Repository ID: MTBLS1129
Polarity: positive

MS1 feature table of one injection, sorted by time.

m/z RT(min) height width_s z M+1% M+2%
159.092 3.22 1.7e4 2 - - -
152.036 3.22 8.4e3 3 - - -
414.217 3.22 6.7e3 2 2 37 -
243.044 3.22 5.9e3 2 - - -
205.098 3.22 5.4e3 2 - - -
331.061 3.22 4.9e3 2 - - -
163.545 3.22 4.5e3 2 - - -
170.058 3.22 4.1e3 2 - - -
146.060 3.22 4.1e3 2 - - -
415.009 3.22 3.9e3 2 - - -
188.068 3.23 2.4e4 3 - - -
326.081 3.23 4.0e3 2 - - -
576.822 3.23 2.2e4 2 - - -
585.808 3.23 7.2e3 2 - - -
265.220 3.23 5.6e3 2 - - -
585.555 3.23 5.1e3 3 2 94 -
780.738 3.23 4.2e3 2 - - -
654.390 3.23 3.9e3 2 2 58 -
633.543 3.23 3.8e3 2 - - -
767.759 3.24 1.2e4 3 3 152 -
689.901 3.24 9.1e3 2 1 29 -
406.195 3.24 8.3e3 2 2 53 -
431.707 3.24 7.7e3 2 - - -
535.612 3.24 5.6e3 2 - - -
791.422 3.24 5.3e3 2 2 56 -
585.563 3.24 4.7e3 3 2 102 -
697.373 3.24 4.5e3 2 - - -
482.304 3.25 6.5e3 2 2 49 -
672.339 3.25 4.9e3 3 2 54 -
167.547 3.25 4.8e3 2 - - -
484.782 3.25 5.9e3 2 2 44 -
652.339 3.25 5.7e3 2 3 81 -
610.603 3.25 4.5e3 2 - - -
473.793 3.25 4.3e3 2 - - -
236.070 3.25 4.0e3 14 - - -
622.350 3.26 2.4e4 3 2 57 -
427.884 3.26 1.1e4 2 3 71 -
633.337 3.26 9.0e3 3 2 59 -
641.321 3.26 8.7e3 2 2 64 -
622.343 3.26 2.2e4 3 2 63 -
203.064 3.26 1.3e4 4 1 15 -
167.549 3.26 5.5e3 52 - - -
683.356 3.26 4.3e3 2 - - -
733.059 3.27 1.3e4 2 3 104 -
548.510 3.27 6.6e3 2 2 34 -
719.029 3.27 5.7e3 3 - - -
548.265 3.27 5.7e3 2 2 72 -
147.034 3.27 5.6e3 46 - - -
731.012 3.27 5.5e3 2 - - -
718.023 3.27 1.4e4 3 3 136 -
255.945 3.27 1.4e4 7 - - -
218.151 3.27 7.8e3 21 - - -
676.596 3.27 4.2e3 2 2 50 -
237.002 3.28 5.8e3 2 - - -
126.988 3.28 5.4e3 3 - - -
387.093 3.28 3.6e3 2 - - -
760.579 3.28 3.5e3 7 - - -
553.786 3.28 1.1e4 3 2 37 -
553.532 3.28 9.9e3 3 2 75 -
504.320 3.28 6.8e3 2 - - -
506.797 3.28 5.6e3 2 2 50 -
737.702 3.28 4.9e3 3 3 124 -
149.045 3.28 4.5e3 2 - - -
256.168 3.28 4.4e3 2 - - -
273.955 3.29 5.6e3 5 - - -
282.907 3.29 3.6e3 5 - - -
315.076 3.30 4.5e3 2 - - -
299.110 3.30 1.8e4 2 1 15 -
732.389 3.30 4.8e3 2 2 45 -
741.708 3.31 1.2e4 2 3 122 -
557.304 3.31 9.3e3 2 3 94 -
471.939 3.31 4.4e3 2 - - -
566.018 3.31 4.2e3 2 2 88 -
472.280 3.31 3.7e3 2 - - -
645.662 3.31 4.4e3 2 3 93 -
255.010 3.31 3.8e3 34 - - -
236.999 3.32 6.9e3 3 - - -
526.334 3.32 5.7e3 2 - - -
528.811 3.32 4.7e3 2 - - -
760.575 3.32 3.8e3 3 - - -
567.539 3.32 1.0e4 2 2 44 -
567.788 3.32 7.4e3 2 - - -
454.233 3.32 5.3e3 2 - - -
558.301 3.32 4.2e3 2 - - -
751.394 3.32 3.6e3 2 - - -
185.114 3.33 1.5e4 3 - - -
165.045 3.33 7.3e3 38 - - -
566.324 3.33 6.9e3 1 - - -
756.040 3.33 6.5e3 2 3 95 -
558.049 3.33 5.8e3 2 - - -
453.470 3.33 5.2e3 1 - - -
751.046 3.33 4.5e3 2 - - -
886.958 3.33 4.4e3 2 2 102 -
591.643 3.33 1.8e4 2 3 98 -
769.335 3.33 1.6e4 2 - - -
939.963 3.33 6.7e3 6 - - -
627.313 3.33 6.0e3 2 1 43 -
567.280 3.33 5.9e3 2 - - -
604.292 3.33 5.4e3 3 3 112 -
763.036 3.33 4.7e3 3 3 118 -
846.076 3.34 1.4e4 3 - - -
939.861 3.34 7.2e3 4 - - -
689.019 3.34 6.5e3 2 3 98 -
760.587 3.34 3.7e3 2 - - -
240.150 3.34 2.2e4 3 - - -
769.521 3.34 9.3e3 5 - - -
651.134 3.34 5.7e3 4 - - -
762.382 3.34 5.1e3 2 2 81 -
769.154 3.35 1.8e4 4 - - -
705.394 3.35 8.6e3 3 - - -
536.517 3.35 1.7e4 2 - - -
708.388 3.35 1.5e4 3 2 78 -
678.848 3.35 1.1e4 3 2 86 -
680.357 3.35 6.5e3 3 - - -
365.178 3.35 6.4e3 2 3 72 -
939.743 3.35 5.4e3 5 3 110 -
537.019 3.35 5.3e3 2 - - -
547.267 3.36 1.1e4 2 2 66 -
846.171 3.36 9.2e3 3 - - -
793.436 3.36 6.7e3 2 - - -
566.244 3.36 5.1e3 2 - - -
940.185 3.36 4.4e3 6 - - -
725.322 3.36 3.9e3 2 - - -
846.468 3.36 3.7e3 6 - - -
594.544 3.36 8.8e3 3 2 50 -
846.274 3.36 7.8e3 5 - - -
680.364 3.36 7.2e3 3 - - -
724.654 3.36 5.6e3 2 - - -
594.551 3.37 9.7e3 3 2 45 -
679.965 3.37 9.0e3 2 - - -
679.758 3.37 8.8e3 2 - - -
566.635 3.37 8.4e3 2 3 77 -
594.294 3.37 7.1e3 3 2 108 -
680.160 3.37 6.1e3 2 - - -
679.565 3.37 5.1e3 2 - - -
641.248 3.37 4.6e3 2 3 95 -
566.471 3.37 4.5e3 2 - - -
792.392 3.37 4.1e3 3 3 76 -
675.335 3.37 3.7e3 2 3 115 -
566.809 3.37 8.2e3 2 - - -
942.887 3.37 6.7e3 2 2 59 -
341.151 3.37 6.5e3 2 - - -
639.025 3.37 5.6e3 3 3 115 -
567.137 3.37 3.8e3 2 - - -
694.413 3.38 5.7e3 2 2 66 -
324.177 3.38 3.9e3 2 - - -
274.202 3.38 3.8e3 2 - - -
282.907 3.39 3.6e3 2 - - -
819.692 3.39 4.0e3 2 - - -
410.209 3.40 2.2e4 2 1 22 -
584.353 3.41 1.2e4 2 3 70 -
165.044 3.41 7.4e3 3 - - -
268.083 3.41 4.1e3 2 - - -
654.146 3.42 2.2e4 2 - - -
654.347 3.42 2.2e4 2 - - -
545.125 3.42 8.5e3 3 - - -
202.013 3.42 5.8e3 115 - - -
661.738 3.42 3.7e3 2 - - -
661.938 3.42 3.6e3 2 - - -
480.259 3.42 3.6e3 2 - - -
654.543 3.42 1.6e4 2 - - -
545.455 3.42 1.4e4 3 - - -
653.944 3.42 1.4e4 2 - - -
654.745 3.42 7.9e3 2 - - -
817.438 3.42 7.0e3 3 - - -
817.678 3.42 6.7e3 2 - - -
545.793 3.42 5.8e3 2 - - -
817.925 3.42 5.0e3 2 - - -
640.003 3.42 4.0e3 2 - - -
203.063 3.43 1.9e4 3 1 13 -
545.287 3.43 1.6e4 2 3 60 -
255.945 3.43 1.5e4 3 - - -
545.459 3.43 1.4e4 3 - - -
218.974 3.43 5.2e3 19 - - -
480.001 3.43 3.6e3 2 - - -
805.390 3.43 6.7e3 2 - - -
805.187 3.43 5.8e3 2 - - -
438.232 3.44 1.8e4 2 3 71 -
659.846 3.44 8.5e3 2 2 75 -
648.850 3.44 8.5e3 2 2 74 -
177.953 3.44 6.7e3 25 - - -
805.788 3.44 3.9e3 3 - - -
425.580 3.44 9.7e3 2 3 76 -
656.838 3.44 7.6e3 2 2 80 -
282.907 3.44 4.1e3 5 - - -
759.584 3.45 4.0e3 3 - - -
488.501 3.45 4.0e3 2 - - -
638.685 3.46 8.8e3 2 - - -
448.339 3.46 4.9e3 2 - - -
488.249 3.46 3.8e3 2 - - -
522.807 3.46 1.4e4 2 2 59 -
329.186 3.47 2.5e4 2 1 18 -
311.175 3.47 1.1e4 2 1 25 -
514.349 3.47 4.4e3 2 - - -
474.578 3.47 1.1e4 1 - - -
573.280 3.47 4.5e3 2 2 68 -
648.741 3.47 3.9e3 2 - - -
255.942 3.48 1.5e4 4 - - -
304.249 3.48 1.3e4 2 - - -
126.992 3.48 6.1e3 28 - - -
654.862 3.49 8.0e3 2 2 69 -
758.386 3.49 4.2e3 2 2 65 -
331.208 3.50 1.1e4 3 1 18 -
98.984 3.51 5.3e3 3 - - -
435.220 3.51 3.5e3 2 - - -
188.918 3.52 1.5e4 1 - - -
316.050 3.52 1.4e4 1 - - -
318.876 3.52 1.3e4 2 - - -
273.951 3.52 1.0e4 6 - - -
231.907 3.52 9.8e3 39 - - -
101.949 3.52 9.3e3 119 - - -
77.037 3.52 6.1e3 2 - - -
100.110 3.52 5.4e3 1 - - -
192.939 3.52 4.9e3 2 - - -
167.012 3.52 2.1e4 262 - - -
430.327 3.52 9.9e3 2 1 28 -
448.339 3.52 8.6e3 2 - - -
177.952 3.52 6.8e3 13 - - -
770.919 3.52 4.0e3 2 - - -
255.945 3.53 1.8e4 19 - - -
184.002 3.53 1.6e4 261 - - -
428.315 3.53 1.4e4 2 - - -
781.084 3.53 5.0e3 2 3 130 -
623.122 3.53 8.8e3 3 - - -
778.408 3.53 5.2e3 2 - - -
623.326 3.53 5.1e3 2 - - -
763.428 3.53 4.8e3 2 1 42 -
623.522 3.53 3.9e3 2 - - -
199.187 3.54 5.3e3 65 - - -
171.148 3.54 1.3e4 3 - - -
936.537 3.54 1.2e4 2 1 48 -
487.746 3.54 9.5e3 2 - - -
325.501 3.54 7.0e3 3 3 51 -
479.765 3.54 4.6e3 2 - - -
552.834 3.54 4.2e3 2 2 67 -
553.082 3.54 3.7e3 2 - - -
272.936 3.55 9.8e3 2 - - -
544.026 3.55 5.1e3 2 - - -
689.883 3.56 6.8e3 2 - - -
689.627 3.56 4.0e3 2 2 115 -
594.799 3.57 8.6e3 2 - - -
740.398 3.57 6.4e3 4 1 17 -
786.727 3.57 4.0e3 2 3 132 -
595.042 3.57 3.9e3 3 - - -
594.542 3.57 1.1e4 2 - - -
792.057 3.57 5.7e3 3 3 147 -
740.654 3.57 5.5e3 4 - - -
129.979 3.58 5.0e3 183 - - -
282.903 3.58 4.5e3 8 - - -
165.046 3.59 7.4e3 20 - - -
255.942 3.60 1.5e4 3 - - -
695.884 3.60 2.2e4 2 2 73 -
476.906 3.60 1.3e4 2 3 81 -
714.853 3.60 1.1e4 2 - - -
706.870 3.60 9.8e3 2 2 74 -
613.343 3.60 7.9e3 2 2 71 -
236.164 3.60 6.0e3 3 - - -
282.907 3.60 4.2e3 3 - - -
760.582 3.61 8.4e3 15 - - -
430.815 3.62 2.2e4 2 - - -
149.060 3.62 1.4e4 3 1 11 -
448.343 3.62 1.4e4 2 1 27 -
295.047 3.62 5.6e3 2 - - -
199.129 3.62 7.4e3 1 - - -
646.321 3.63 1.2e4 3 2 120 -
126.990 3.63 6.4e3 3 - - -
862.437 3.63 3.9e3 3 - - -
656.064 3.63 3.7e3 2 2 53 -
646.577 3.63 2.1e4 2 2 42 -
646.328 3.63 1.4e4 2 2 104 -
312.152 3.63 6.1e3 3 - - -
861.426 3.63 5.5e3 2 3 145 -
219.899 3.63 3.7e3 11 - - -
745.883 3.64 1.0e4 2 - - -
981.861 3.64 9.1e3 2 - - -
597.116 3.64 7.8e3 2 - - -
981.192 3.64 6.2e3 2 1 94 -
597.318 3.64 5.0e3 2 - - -
746.139 3.64 8.3e3 2 - - -
596.710 3.64 6.0e3 2 - - -
786.421 3.64 5.8e3 2 3 112 -
745.632 3.64 5.5e3 2 1 53 -
746.394 3.64 5.1e3 2 - - -
742.139 3.64 4.3e3 2 - - -
994.169 3.64 3.7e3 2 - - -
596.911 3.65 7.5e3 3 - - -
371.265 3.65 6.4e3 17 - - -
234.206 3.65 4.9e3 2 - - -
788.932 3.65 4.3e3 2 - - -
126.995 3.65 6.2e3 6 - - -
331.203 3.65 3.8e3 2 - - -
703.574 3.66 7.9e3 22 - - -
218.151 3.67 7.8e3 12 1 15 -
115.958 3.67 3.8e3 3 - - -
711.401 3.68 1.7e4 2 2 81 -
737.241 3.68 3.6e3 3 3 119 -
112.978 3.68 1.9e4 227 - - -
737.041 3.68 6.8e3 2 - - -
737.395 3.68 6.4e3 3 - - -
562.521 3.68 4.8e3 2 - - -
884.681 3.68 4.4e3 2 - - -
884.887 3.68 4.3e3 2 - - -
744.361 3.69 4.4e3 1 - - -
749.691 3.69 4.3e3 2 3 72 -
884.480 3.69 3.8e3 2 - - -
547.782 3.69 3.8e3 2 2 63 -
255.942 3.69 1.5e4 2 - - -
272.933 3.69 1.1e4 42 - - -
559.816 3.69 7.3e3 3 2 64 -
508.526 3.69 3.9e3 2 - - -
508.277 3.69 3.8e3 1 2 63 -
218.974 3.70 4.8e3 3 - - -
219.896 3.71 4.0e3 7 - - -
838.462 3.71 5.6e3 2 - - -
653.091 3.72 1.9e4 1 - - -
643.602 3.72 1.4e4 2 2 41 -
870.444 3.72 1.0e4 2 - - -
643.353 3.72 8.8e3 2 2 108 -
649.092 3.72 6.4e3 2 2 41 -
522.472 3.72 5.8e3 2 - - -
864.788 3.72 5.5e3 2 3 131 -
871.115 3.72 5.3e3 2 1 25 -
648.847 3.72 4.6e3 2 2 122 -
652.839 3.73 1.3e4 2 2 119 -
870.775 3.73 7.3e3 2 - - -
522.673 3.73 6.8e3 2 - - -
818.784 3.73 6.1e3 2 3 121 -
522.872 3.73 6.0e3 2 - - -
273.955 3.73 5.6e3 14 - - -
169.045 3.73 4.3e3 101 - - -
236.999 3.73 6.6e3 12 - - -
104.008 3.73 4.5e3 154 - - -
782.680 3.74 4.0e3 2 - - -
337.226 3.74 1.4e4 2 - - -
771.376 3.75 8.4e3 2 1 36 -
290.941 3.76 5.1e3 3 - - -
478.329 3.76 4.0e3 14 - - -
126.990 3.76 5.7e3 5 - - -
773.416 3.77 9.6e3 2 - - -
832.711 3.77 4.4e3 2 - - -
282.907 3.77 4.3e3 17 - - -
832.456 3.77 4.0e3 2 - - -
914.093 3.77 1.8e4 2 - - -
914.290 3.77 1.6e4 2 - - -
913.895 3.77 1.3e4 2 - - -
773.167 3.77 1.0e4 2 2 63 -
772.914 3.77 5.9e3 2 1 68 -
768.240 3.77 5.6e3 2 3 87 -
913.685 3.77 5.5e3 2 - - -
921.677 3.77 4.1e3 3 - - -
761.749 3.78 1.4e4 3 3 121 -
761.584 3.78 1.3e4 21 3 161 -
914.489 3.78 1.1e4 3 - - -
921.887 3.78 4.0e3 2 - - -
768.073 3.78 3.7e3 2 3 155 -
272.933 3.79 1.1e4 77 - - -
385.145 3.79 1.1e4 2 - - -
686.774 3.79 9.1e3 2 - - -
686.578 3.79 8.2e3 3 - - -
572.486 3.79 6.2e3 3 - - -
154.004 3.79 4.4e3 102 - - -
858.218 3.79 3.7e3 3 - - -
864.229 3.79 3.6e3 3 2 73 -
572.319 3.80 6.3e3 3 3 63 -
686.975 3.80 5.6e3 3 - - -
257.979 3.80 4.8e3 3 - - -
686.372 3.80 4.6e3 2 - - -
718.714 3.80 3.8e3 2 - - -
718.878 3.80 4.5e3 3 2 52 -
478.325 3.81 4.3e3 3 1 39 -
204.175 3.82 6.4e3 2 - - -
255.013 3.82 3.7e3 3 - - -
844.048 3.82 7.6e3 2 - - -
844.253 3.82 7.4e3 3 - - -
399.766 3.82 7.2e3 2 - - -
440.260 3.82 4.0e3 11 1 34 -
871.722 3.83 1.5e4 2 1 75 -
255.942 3.83 1.5e4 3 - - -
697.784 3.83 7.7e3 2 - - -
705.575 3.83 7.5e3 2 - - -
844.456 3.83 6.8e3 2 - - -
697.986 3.83 6.7e3 2 - - -
698.184 3.83 5.4e3 2 - - -
881.709 3.83 5.1e3 2 - - -
273.951 3.83 4.7e3 3 - - -
844.657 3.83 4.5e3 2 - - -
705.773 3.83 4.5e3 2 - - -
697.587 3.83 3.6e3 2 - - -
758.567 3.83 1.6e4 23 - - -
881.456 3.83 4.5e3 2 2 109 -
315.177 3.84 4.5e3 4 - - -
239.966 3.84 1.0e4 84 - - -
759.570 3.85 6.8e3 15 - - -
126.990 3.85 6.2e3 7 - - -
866.673 3.85 4.3e3 2 - - -
361.199 3.85 3.8e3 2 - - -
866.868 3.86 6.0e3 2 - - -
867.070 3.86 5.5e3 2 - - -
648.682 3.86 1.8e4 3 3 85 -
778.420 3.86 1.7e4 3 - - -
